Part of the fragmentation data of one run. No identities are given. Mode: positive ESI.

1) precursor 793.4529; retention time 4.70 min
793.4530, int 999
646.3805, int 195
647.3837, int 66
791.4704, int 21
320.1442, int 16
648.3854, int 15
568.3068, int 10
337.2585, int 10
249.1377, int 9
342.1293, int 9
378.2236, int 8
321.1495, int 7
154.0872, int 6

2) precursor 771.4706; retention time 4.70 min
320.1450, int 999
339.2131, int 191
321.1481, int 171
155.0465, int 165
86.0479, int 130
70.0125, int 45
433.2363, int 41
340.2164, int 40
223.0824, int 37
452.3040, int 35

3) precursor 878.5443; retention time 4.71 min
878.5447, int 999
876.5049, int 73
731.4741, int 65
320.1452, int 24
732.4691, int 24
591.3803, int 16
86.0486, int 13
311.2177, int 11
425.3121, int 10
592.3752, int 10
195.0580, int 10
312.2200, int 10
875.4481, int 10
875.5241, int 8

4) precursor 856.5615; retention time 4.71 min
311.2162, int 999
424.3088, int 863
320.1437, int 450
537.3989, int 231
425.3103, int 209
312.2215, int 162
86.0481, int 154
321.1482, int 109
433.2380, int 96
155.0464, int 94
538.3994, int 87
591.3696, int 71
198.1192, int 67
227.1524, int 65

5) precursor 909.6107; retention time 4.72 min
576.3738, int 999
295.1834, int 958
665.4272, int 828
477.3009, int 784
394.2606, int 662
495.3126, int 530
182.0871, int 468
591.3702, int 454
594.3853, int 348
577.3771, int 346
491.2835, int 333
666.4294, int 282
478.3038, int 260
309.1642, int 253

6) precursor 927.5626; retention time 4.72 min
927.5623, int 999
377.1704, int 346
438.2891, int 205
325.1959, int 191
665.4265, int 115
267.1859, int 93
576.3725, int 84
378.1763, int 79
551.3802, int 78
477.3042, int 70
394.2595, int 68
925.5148, int 66
495.3147, int 63
295.1833, int 60

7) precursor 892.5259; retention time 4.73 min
892.5259, int 999
745.4529, int 65
746.4545, int 24
320.1443, int 14
438.2889, int 8
325.1984, int 7
439.2930, int 7
182.0872, int 7
477.3006, int 7
747.4584, int 6
295.1841, int 6
321.1494, int 6
576.3766, int 6

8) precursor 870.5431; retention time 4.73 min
438.2888, int 999
320.1451, int 902
325.1970, int 762
551.3787, int 254
439.2922, int 244
86.0480, int 180
319.1606, int 148
321.1482, int 146
326.2007, int 146
155.0467, int 123
433.2368, int 93
297.1991, int 86
552.3813, int 83
410.2913, int 49

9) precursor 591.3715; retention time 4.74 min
591.3727, int 999
478.2832, int 481
365.1920, int 169
479.2871, int 126
292.2065, int 83
432.2750, int 52
195.0588, int 39
380.2415, int 29
366.1941, int 27
267.1453, int 25
320.2403, int 23
319.1873, int 22
252.0965, int 22
589.3557, int 20

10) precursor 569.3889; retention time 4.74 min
86.0481, int 999
245.1640, int 360
325.1992, int 288
313.2556, int 138
297.2004, int 125
184.1021, int 98
195.0581, int 88
246.1668, int 67
132.0626, int 54
280.2448, int 50
313.1765, int 49
270.2236, int 48
567.2471, int 48
326.2006, int 47

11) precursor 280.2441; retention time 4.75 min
95.0399, int 999
81.0203, int 722
109.0577, int 562
133.0628, int 485
93.0230, int 428
105.0263, int 409
147.0808, int 363
91.0062, int 357
83.0360, int 324
161.0999, int 276
107.0419, int 252
119.0436, int 251
123.0757, int 211
97.0549, int 193

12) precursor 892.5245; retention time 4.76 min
892.5249, int 999
745.4520, int 73
746.4547, int 29
320.1452, int 12
438.2901, int 8
439.2921, int 7
747.4568, int 7
591.3715, int 7
325.1973, int 6
321.1469, int 6
326.2007, int 5

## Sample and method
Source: Paenibacillus peoriae
Instrument: impact HD
Sample: time: day 0; extract: 50% methanol in water; material: ground coffee culture extract
Title: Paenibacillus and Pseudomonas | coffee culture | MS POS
